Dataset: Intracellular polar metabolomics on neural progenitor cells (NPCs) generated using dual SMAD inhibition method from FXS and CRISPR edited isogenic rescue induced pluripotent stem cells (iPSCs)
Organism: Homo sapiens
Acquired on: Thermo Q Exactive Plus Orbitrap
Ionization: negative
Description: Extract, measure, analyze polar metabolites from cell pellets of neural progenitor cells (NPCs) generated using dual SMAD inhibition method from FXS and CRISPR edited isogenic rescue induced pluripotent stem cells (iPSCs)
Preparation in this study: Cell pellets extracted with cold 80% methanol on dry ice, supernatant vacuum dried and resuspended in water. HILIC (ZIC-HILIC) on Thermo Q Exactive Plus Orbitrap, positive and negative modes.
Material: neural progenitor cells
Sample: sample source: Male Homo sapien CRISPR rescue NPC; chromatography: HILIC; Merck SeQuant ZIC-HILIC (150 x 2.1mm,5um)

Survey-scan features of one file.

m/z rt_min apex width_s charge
151.025 6.37 7.3e4 11 -
134.959 6.39 1.1e5 40 -
173.056 6.39 8.3e4 11 -
168.049 6.39 8.1e4 50 -
179.034 6.39 8.0e4 13 -
133.051 6.42 6.4e5 6 -
135.030 6.42 2.7e5 19 -
165.077 6.42 1.5e5 20 -
199.062 6.42 1.4e5 39 -
203.093 6.42 1.4e5 19 -
313.931 6.42 1.1e5 53 -
175.024 6.42 8.7e4 9 -
139.003 6.42 8.3e4 30 -
149.035 6.42 7.2e4 10 -
164.071 6.42 7.1e4 17 -
152.995 6.44 4.1e5 14 -
297.153 6.44 3.0e5 83 -
339.200 6.44 2.8e5 84 -
290.037 6.44 2.3e5 13 -
148.014 6.44 1.5e5 99 -
326.188 6.44 1.5e5 82 -
172.964 6.44 1.2e5 10 -
94.950 6.44 7.1e4 17 -
311.169 6.47 7.1e5 82 -
293.891 6.47 3.1e5 39 1
74.992 6.47 2.2e5 47 -
137.939 6.49 2.2e5 47 -
94.976 6.49 1.3e5 6 -
157.086 6.49 1.0e5 47 -
178.072 6.49 8.8e4 30 -
279.099 6.49 8.6e4 30 -
154.050 6.49 7.5e4 10 -
181.050 6.49 7.4e4 10 -
227.068 6.49 7.2e4 4 -
325.184 6.51 6.6e5 82 -
294.888 6.51 2.0e5 37 -
154.086 6.51 8.6e4 49 -
311.902 6.52 2.1e5 36 -
152.001 6.54 7.4e5 52 -
158.045 6.54 5.1e5 17 -
370.869 6.54 3.0e5 36 -
187.097 6.54 1.5e5 29 -
265.148 6.56 2.6e5 82 -
120.019 6.59 1.8e5 37 -
242.104 6.59 1.2e5 63 -
121.003 6.59 7.9e4 13 -
122.054 6.59 7.5e4 6 -
298.156 6.59 6.9e4 80 -
135.030 6.61 2.7e5 6 -
135.019 6.61 1.4e5 37 -
213.077 6.61 9.6e4 16 -
104.024 6.61 8.8e4 14 -
152.034 6.61 8.5e4 23 -
178.072 6.61 8.3e4 16 -
220.083 6.61 7.8e4 11 -
139.006 6.63 2.6e5 80 -
251.101 6.63 2.2e5 9 -
161.082 6.63 2.0e5 27 -
203.093 6.63 1.7e5 27 -
148.062 6.63 1.5e5 53 -
230.068 6.63 1.2e5 50 -
136.990 6.63 1.1e5 52 -
165.066 6.63 1.1e5 103 -
114.049 6.63 1.0e5 10 -
95.060 6.63 1.0e5 9 -
206.067 6.63 8.7e4 10 -
115.050 6.63 8.3e4 29 -
217.072 6.63 8.1e4 11 -
203.012 6.63 7.2e4 14 -
376.118 6.64 1.3e5 17 1
140.985 6.66 2.0e5 97 -
79.956 6.66 1.6e5 47 -
94.949 6.66 7.6e4 9 -
169.097 6.68 3.5e5 83 -
140.071 6.68 2.3e5 94 -
235.121 6.68 1.9e5 93 -
135.011 6.68 1.6e5 86 -
128.009 6.68 1.3e5 16 -
171.102 6.68 1.2e5 109 -
126.055 6.68 1.1e5 121 -
115.052 6.68 9.6e4 9 -
196.028 6.68 9.2e4 11 -
411.090 6.68 8.6e4 70 -
171.077 6.68 8.0e4 17 -
288.021 6.69 7.3e5 12 -
238.127 6.70 1.3e5 83 1
172.046 6.70 1.1e5 13 -
185.111 6.70 9.7e4 51 -
133.051 6.73 5.3e5 7 -
94.976 6.73 1.6e5 6 -
142.998 6.73 1.4e5 73 -
167.057 6.73 1.4e5 107 -
138.055 6.73 9.3e4 39 -
134.016 6.73 7.6e4 26 -
78.965 6.75 3.6e5 99 -
228.089 6.75 2.1e5 13 -
432.009 6.75 1.2e5 12 -
170.081 6.75 9.3e4 26 -
195.050 6.75 9.0e4 39 -
366.053 6.75 7.5e4 30 -
